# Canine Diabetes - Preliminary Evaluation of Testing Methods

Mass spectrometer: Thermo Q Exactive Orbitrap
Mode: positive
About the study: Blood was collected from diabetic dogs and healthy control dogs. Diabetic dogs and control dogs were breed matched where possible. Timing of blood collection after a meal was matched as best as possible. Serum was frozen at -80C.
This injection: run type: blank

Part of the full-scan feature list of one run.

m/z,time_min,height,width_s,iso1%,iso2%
519.1378,15.67,5.4e5,2,52,35
537.1483,15.67,2.1e5,3,-,-
101.0597,15.67,7.3e4,5,-,-
582.2059,15.67,6.9e4,3,-,-
223.0622,15.67,2.3e5,3,-,-
190.0709,15.67,1.9e5,2,-,-
110.8968,15.67,6.6e4,4,-,-
128.1180,15.69,7.6e4,1,-,-
89.0080,15.69,4.1e5,1,-,-
111.1423,15.69,7.0e4,3,-,-
90.0083,15.70,6.9e4,1,-,-
113.0704,15.70,2.2e5,1,-,-
84.0575,15.70,1.1e5,2,-,-
92.5031,15.71,3.1e5,11,-,-
110.9911,15.71,2.5e5,3,-,-
89.0081,15.71,4.3e5,2,-,-
103.0864,15.71,2.8e5,1,-,-
128.1180,15.71,1.5e5,1,-,-
126.1025,15.71,1.4e5,1,-,-
128.0817,15.71,9.6e4,1,-,-
140.0816,15.71,7.8e4,4,-,-
112.0865,15.71,7.7e4,1,-,-
91.0083,15.72,3.6e5,2,-,-
389.2675,15.72,1.4e5,7,24,-
121.0152,15.72,1.1e5,8,-,-
429.2599,15.73,8.4e4,9,33,-
84.0575,15.73,1.1e5,2,-,-
101.0598,15.73,8.8e4,14,-,-
235.2050,15.73,1.1e5,3,-,-
92.0063,15.74,1.4e5,9,-,-
113.0704,15.74,1.0e5,1,-,-
84.0575,15.74,9.0e4,2,-,-
89.0081,15.75,4.1e5,2,-,-
70.9910,15.75,2.0e5,7,-,-
111.1419,15.75,9.4e4,2,-,-
110.8972,15.76,1.0e5,2,-,-
126.0772,15.76,7.0e4,4,-,-
81.5204,15.76,3.4e5,3,-,-
111.1443,15.76,8.3e4,1,-,-
270.2783,15.77,3.0e5,3,21,-
84.0576,15.77,1.0e5,3,-,-
93.5029,15.77,1.0e5,2,-,-
85.0760,15.77,5.7e5,2,-,-
89.0081,15.77,4.2e5,1,-,-
110.9901,15.78,3.3e5,3,-,-
111.0533,15.78,2.3e5,2,-,-
111.9869,15.78,1.3e5,69,-,-
89.0081,15.78,4.6e5,2,-,-
81.5204,15.79,3.0e5,5,-,-
367.1882,15.79,2.3e5,3,23,42
113.0704,15.79,1.3e5,1,-,-
112.0502,15.79,1.2e5,11,-,-
128.1181,15.79,9.1e4,2,-,-
128.0819,15.79,9.0e4,1,-,-
140.0817,15.79,8.1e4,1,-,-
126.1025,15.79,8.1e4,1,-,-
93.5030,15.80,1.0e5,4,-,-
127.1115,15.80,4.7e5,3,9,-
427.2445,15.80,4.6e5,3,25,-
422.2889,15.81,4.5e5,2,28,-
405.2624,15.81,3.2e5,2,28,-
331.2833,15.81,6.7e4,2,-,-
327.9323,15.81,6.6e4,2,-,-
85.0760,15.81,4.8e5,1,-,-
100.0110,15.81,1.5e5,69,-,-
109.1014,15.81,9.5e4,3,-,-
90.0083,15.81,8.9e4,3,-,-
91.0083,15.82,3.8e5,2,-,-
70.9910,15.82,2.0e5,2,-,-
98.9608,15.82,7.6e4,6,-,-
113.0705,15.84,2.0e5,1,-,-
140.0817,15.84,1.2e5,3,-,-
114.5181,15.84,9.7e4,15,-,-
85.0760,15.84,5.1e5,1,-,-
89.0081,15.84,4.4e5,3,-,-
112.0865,15.84,7.8e4,2,-,-
126.1026,15.84,1.3e5,3,-,-
109.0225,15.85,5.5e5,36,-,-
91.0084,15.85,3.6e5,3,-,-
70.9910,15.85,2.0e5,2,-,-
128.1181,15.85,1.9e5,2,-,-
92.5032,15.85,3.2e5,3,-,-
131.5749,15.87,6.9e4,9,-,-
103.0864,15.87,1.7e5,1,-,-
128.0818,15.87,9.8e4,3,-,-
102.0657,15.88,1.0e5,3,-,-
142.9911,15.88,1.2e5,123,-,-
111.1415,15.88,6.5e4,1,-,-
92.0064,15.89,1.4e5,6,-,-
81.5204,15.89,3.2e5,9,-,-
84.0576,15.89,1.0e5,5,-,-
110.8974,15.89,9.6e4,2,-,-
91.0083,15.89,3.8e5,2,-,-
196.4936,15.89,8.2e4,1,-,-
385.3380,15.89,8.1e4,16,-,-
78.9987,15.90,1.1e5,45,-,-
160.9825,15.91,1.8e5,92,-,-
113.0704,15.91,2.2e5,1,-,-
81.0447,15.91,2.1e5,53,-,-
102.0657,15.91,8.5e4,2,-,-
256.2992,15.92,1.3e5,7,-,-
84.0575,15.92,9.2e4,2,-,-
399.2131,15.92,7.4e4,2,-,-
385.3408,15.92,6.9e4,2,-,-
135.0661,15.94,7.0e4,5,-,-
113.0705,15.95,2.7e5,1,-,-
128.1181,15.95,1.0e5,2,-,-
140.0817,15.95,8.1e4,2,-,-
436.2302,15.95,3.6e5,75,-,-
84.0575,15.96,1.1e5,1,-,-
126.1027,15.96,9.3e4,2,-,-
90.0084,15.96,7.8e4,3,-,-
70.9910,15.96,2.1e5,2,-,-
88.5089,15.96,7.1e4,4,-,-
89.0081,15.97,4.9e5,8,-,-
91.0084,15.97,4.0e5,6,-,-
92.5032,15.97,3.2e5,6,-,-
131.4916,15.98,7.3e4,19,-,-
330.2027,15.98,6.6e4,12,-,-
112.0503,15.98,1.2e5,13,-,-
84.0575,15.99,9.8e4,2,-,-
92.5031,15.99,3.0e5,2,-,-
102.0658,15.99,9.2e4,3,-,-
89.0081,15.99,4.1e5,1,-,-
92.0063,15.99,1.2e5,3,-,-
101.0598,15.99,8.8e4,5,-,-
113.0705,16.00,2.3e5,1,-,-
70.9910,16.00,2.0e5,1,-,-
385.3367,16.00,9.3e4,5,-,-
87.0916,16.00,9.1e4,1,-,-
81.5204,16.00,2.9e5,1,-,-
629.5162,16.00,6.7e4,1,-,-
81.0448,16.01,2.2e5,6,-,-
84.0576,16.01,1.0e5,4,-,-
332.2782,16.02,1.8e5,3,23,-
316.2554,16.02,1.4e5,3,-,-
337.2340,16.02,3.1e5,3,20,-
385.3414,16.03,7.8e4,1,-,-
85.0760,16.03,4.1e5,1,-,-
78.9987,16.03,9.8e4,8,-,-
92.0061,16.03,1.2e5,1,-,-
258.9107,16.03,1.2e5,120,-,-
91.0084,16.04,3.8e5,2,-,-
90.0084,16.05,8.1e4,5,-,-
139.1116,16.05,7.3e4,17,-,-
89.0081,16.06,4.5e5,3,-,-
255.6447,16.06,4.3e5,3,34,-
113.0705,16.06,3.8e5,1,-,-
92.5032,16.06,3.5e5,6,-,-
140.0817,16.06,2.1e5,1,-,-
256.6423,16.06,1.8e5,3,-,-
111.1421,16.06,1.1e5,2,-,-
110.8965,16.06,9.1e4,3,-,-
236.1292,16.06,8.4e4,3,-,-
112.0865,16.06,7.7e4,3,-,-
126.0660,16.06,6.6e4,2,-,-
103.0864,16.06,2.8e5,2,-,-
111.9848,16.06,1.3e5,17,-,-
153.1133,16.06,7.3e4,2,-,-
101.0345,16.06,7.0e4,1,-,-
110.8989,16.07,7.9e4,2,-,-
331.2833,16.07,2.3e5,3,-,-
128.1181,16.07,1.8e5,1,-,-
235.1314,16.07,1.8e5,3,44,-
126.1026,16.07,1.5e5,1,-,-
128.0819,16.07,9.5e4,2,-,-
111.1441,16.07,7.0e4,1,-,-
81.5204,16.08,2.8e5,9,-,-
313.2727,16.08,1.4e5,8,29,-
255.2311,16.08,1.2e5,4,-,-
234.1318,16.08,9.1e4,4,-,-
282.2784,16.08,3.0e5,3,23,-
389.2674,16.08,2.0e5,2,29,-
424.3045,16.08,6.7e4,2,-,-
113.0704,16.09,2.1e5,1,-,-
429.2603,16.09,1.5e5,3,28,-
89.0081,16.10,4.1e5,5,-,-
91.0084,16.10,3.9e5,8,-,-
92.0063,16.10,1.4e5,5,-,-
70.9910,16.10,1.8e5,3,-,-
114.5181,16.11,9.3e4,8,-,-
108.0558,16.11,8.7e4,12,-,-
85.0760,16.11,5.3e5,1,-,-
452.2393,16.11,4.2e5,58,31,-
113.0704,16.11,1.2e5,1,-,-
103.0863,16.11,1.2e5,1,-,-
128.0818,16.11,6.8e4,1,-,-
84.0575,16.12,1.0e5,2,-,-
70.9910,16.12,1.7e5,1,-,-
110.9885,16.12,3.3e5,15,-,-
78.9987,16.12,9.2e4,8,-,-
256.9152,16.13,2.8e5,150,-,-
101.0114,16.13,8.0e4,2,-,-
422.2890,16.13,1.7e5,3,25,-
127.1115,16.13,5.1e5,3,-,-
427.2445,16.13,1.7e5,3,32,-
113.0704,16.13,1.1e5,2,-,-
128.1183,16.13,9.6e4,1,-,-
140.0817,16.13,7.2e4,1,-,-
437.2306,16.13,7.2e4,10,-,-
85.0760,16.14,5.6e5,2,-,-
161.9803,16.14,7.3e4,3,-,-
84.0575,16.15,1.1e5,1,-,-
92.0042,16.15,6.5e4,3,-,-
196.4934,16.15,7.0e4,1,-,-
628.1925,16.15,6.7e4,1,-,-
70.9910,16.15,2.0e5,2,-,-
112.0503,16.15,1.4e5,5,-,-
131.5749,16.15,6.7e4,5,-,-
89.0081,16.16,4.0e5,2,-,-
113.0705,16.16,2.7e5,1,-,-
140.0816,16.16,1.6e5,2,-,-
128.1180,16.17,2.2e5,1,-,-
113.0704,16.18,2.4e5,1,-,-
112.0865,16.18,9.3e4,1,-,-
153.1134,16.18,7.4e4,1,-,-
103.0863,16.18,1.9e5,1,-,-
88.5088,16.18,7.1e4,3,-,-
114.5180,16.19,1.0e5,1,-,-
84.0575,16.19,1.0e5,2,-,-
101.0598,16.19,9.1e4,10,-,-
70.9909,16.20,2.0e5,3,-,-
100.0138,16.20,1.8e5,36,-,-
89.0081,16.20,4.2e5,2,-,-
113.0704,16.20,2.7e5,1,-,-
126.1025,16.20,1.9e5,3,-,-
140.0816,16.20,1.6e5,2,-,-
128.0818,16.20,1.6e5,2,-,-
112.0864,16.20,1.1e5,1,-,-
142.0972,16.20,8.7e4,2,-,-
84.0575,16.20,8.8e4,1,-,-
111.1422,16.20,8.6e4,2,-,-
103.0864,16.21,2.6e5,2,-,-
112.0503,16.21,1.3e5,6,-,-
98.9608,16.21,9.9e4,25,-,-
110.8972,16.21,8.3e4,2,-,-
85.0760,16.23,3.8e5,1,-,-
111.0536,16.23,1.5e5,2,-,-
92.0041,16.23,8.8e4,4,-,-
88.5089,16.23,6.7e4,5,-,-
91.0082,16.23,3.5e5,1,-,-
101.0114,16.23,7.0e4,5,-,-
84.0575,16.24,9.4e4,1,-,-
70.9909,16.24,1.7e5,1,-,-
92.5031,16.25,3.5e5,3,-,-
131.4942,16.25,8.4e4,69,-,-
85.0760,16.25,3.8e5,1,-,-
702.2124,16.25,1.4e5,4,-,-
103.0863,16.25,9.1e4,1,-,-
91.0083,16.26,4.0e5,3,-,-
102.0658,16.26,9.9e4,16,-,-
126.1026,16.26,8.8e4,1,-,-
83.0410,16.26,6.6e4,20,-,-
84.0575,16.27,1.0e5,2,-,-
703.2122,16.27,8.6e4,6,-,-
162.1023,16.27,7.1e4,2,-,-
92.5031,16.27,3.2e5,2,-,-
81.5204,16.28,3.2e5,13,-,-
92.0064,16.28,1.5e5,13,-,-
103.0865,16.28,3.0e5,1,-,-
81.0447,16.28,2.5e5,4,-,-
102.0658,16.28,9.3e4,5,-,-
87.0916,16.29,1.3e5,2,-,-
93.5030,16.29,1.1e5,2,-,-
149.0818,16.29,7.4e4,3,-,-
110.9894,16.29,3.4e5,16,-,-
113.0705,16.29,3.1e5,1,-,-
128.1180,16.29,2.3e5,1,-,-
70.9910,16.29,2.1e5,3,-,-
126.1026,16.29,1.8e5,1,-,-
122.0710,16.29,1.6e5,2,-,-
140.0817,16.29,1.6e5,1,-,-
128.0819,16.29,1.1e5,1,-,-
123.0800,16.29,7.8e4,2,-,-
153.1133,16.29,7.0e4,1,-,-
125.0959,16.29,7.0e4,2,-,-
423.2504,16.30,8.1e4,7,-,-
89.0081,16.30,4.0e5,3,-,-
131.5725,16.30,8.6e4,82,-,-
91.0083,16.30,3.9e5,1,-,-
84.0575,16.30,1.1e5,1,-,-
101.0598,16.30,8.4e4,4,-,-
628.1930,16.31,8.0e4,2,-,-
137.0372,16.31,7.5e4,3,-,-
92.5032,16.31,3.5e5,5,-,-
91.0083,16.32,3.9e5,2,-,-
128.0819,16.32,8.7e4,2,-,-
113.0704,16.32,3.0e5,1,-,-
126.1026,16.32,1.4e5,1,-,-
140.0816,16.32,1.1e5,1,-,-
88.5089,16.32,7.8e4,3,-,-
70.9910,16.32,2.1e5,2,-,-
142.5259,16.32,1.0e5,6,-,-
101.0114,16.32,6.5e4,2,-,-
89.0081,16.33,3.9e5,4,-,-
118.0279,16.33,3.2e5,239,-,-
84.0575,16.33,1.2e5,2,-,-
90.0083,16.33,7.1e4,5,-,-
111.1428,16.33,7.2e4,3,-,-
99.0136,16.35,1.1e5,10,-,-
84.0575,16.35,9.3e4,1,-,-
70.9910,16.36,2.1e5,2,-,-
126.1025,16.37,1.6e5,3,-,-
99.0552,16.37,4.2e5,1,-,-
103.0864,16.37,4.0e5,1,-,-
113.0705,16.37,3.1e5,1,-,-
87.0916,16.37,1.5e5,2,-,-
128.0819,16.37,1.3e5,1,-,-
98.0711,16.37,1.2e5,1,-,-
99.0917,16.37,8.3e4,1,-,-
112.0865,16.37,7.3e4,1,-,-
101.0345,16.37,7.1e4,1,-,-
140.9954,16.37,3.0e5,219,-,-
140.0817,16.37,1.3e5,3,-,-
128.1181,16.38,1.6e5,5,-,-
99.0137,16.38,1.3e5,3,-,-
368.2245,16.38,1.1e5,39,-,-
84.0576,16.38,1.1e5,3,-,-
103.0501,16.38,3.0e5,315,-,-
111.9872,16.38,1.3e5,8,-,-
250.1771,16.38,6.9e4,10,-,-
93.5030,16.39,1.0e5,6,-,-
70.9910,16.40,1.7e5,2,-,-
113.0705,16.40,2.1e5,2,-,-
91.0084,16.40,4.0e5,7,-,-
92.0064,16.41,1.2e5,1,-,-
89.0081,16.41,3.8e5,1,-,-
368.7213,16.41,1.0e5,14,-,-
101.0598,16.41,8.9e4,6,-,-
422.2891,16.41,8.4e4,5,-,-
81.5204,16.41,2.8e5,4,-,-
78.9987,16.41,1.2e5,15,-,-
70.9910,16.42,2.3e5,2,-,-
131.5726,16.42,8.9e4,19,-,-
427.2443,16.42,8.8e4,5,42,-
850.2481,16.42,7.6e4,12,-,-
405.2624,16.42,9.1e4,5,-,-
339.2884,16.42,1.2e5,54,-,-
111.0509,16.43,3.3e5,96,-,-
92.0062,16.43,1.0e5,3,-,-
128.1180,16.43,2.1e5,1,-,-
85.0760,16.44,4.6e5,1,-,-
89.0081,16.44,3.7e5,2,-,-
113.0705,16.44,2.2e5,1,-,-
140.0817,16.44,9.9e4,1,-,-
90.0083,16.44,6.8e4,4,-,-
84.0576,16.45,1.1e5,2,-,-
113.0705,16.47,5.6e5,1,-,-
99.0552,16.47,5.4e5,1,-,-
89.0081,16.47,3.9e5,3,-,-
81.0447,16.47,3.8e5,1,-,-
110.9900,16.47,3.1e5,5,-,-
103.0864,16.47,2.9e5,1,-,-
87.0553,16.47,1.8e5,2,-,-
140.0817,16.47,1.6e5,1,-,-
112.0865,16.47,9.9e4,3,-,-
115.0863,16.47,9.1e4,4,-,-
578.4243,16.47,6.9e4,12,-,-
126.1026,16.47,1.6e5,2,-,-
87.0916,16.47,1.3e5,1,-,-
153.1133,16.47,7.7e4,3,-,-
92.0061,16.47,1.2e5,1,-,-
101.0599,16.48,7.6e4,3,-,-
131.5749,16.48,6.8e4,5,-,-
70.9910,16.48,2.1e5,3,-,-
112.0503,16.48,1.2e5,11,-,-
81.5204,16.48,2.9e5,4,-,-
84.0575,16.48,1.1e5,3,-,-
128.0818,16.48,9.4e4,4,-,-
91.0084,16.49,3.8e5,2,-,-
111.1428,16.49,7.5e4,1,-,-
92.0062,16.50,1.2e5,4,-,-
110.8972,16.50,6.8e4,2,-,-
84.0575,16.51,9.2e4,1,-,-
70.9910,16.51,2.1e5,3,-,-
91.0083,16.51,4.2e5,2,-,-
92.5031,16.51,3.5e5,5,-,-
89.0081,16.52,3.8e5,2,-,-
103.0864,16.52,1.9e5,1,-,-
101.0115,16.52,8.5e4,5,-,-
85.0760,16.53,5.7e5,1,-,-
577.4213,16.53,1.5e5,68,-,-
371.3573,16.53,8.4e4,77,-,-
70.9909,16.54,2.0e5,1,-,-
368.3383,16.54,1.2e5,103,-,-
130.0348,16.54,7.3e4,5,-,-
113.0705,16.55,2.2e5,1,-,-
92.0063,16.55,1.1e5,1,-,-
89.0081,16.55,3.5e5,2,-,-
114.5181,16.55,1.2e5,15,-,-
111.9863,16.55,1.3e5,5,-,-
81.5204,16.56,3.4e5,3,-,-
161.9803,16.56,7.0e4,2,-,-
384.3330,16.57,5.7e5,95,-,-
85.0760,16.57,5.0e5,1,-,-
108.0558,16.57,7.5e4,2,-,-
70.9910,16.58,2.3e5,2,-,-
112.0503,16.58,1.3e5,5,-,-
84.0576,16.59,1.2e5,5,-,-
91.0084,16.59,3.9e5,4,-,-
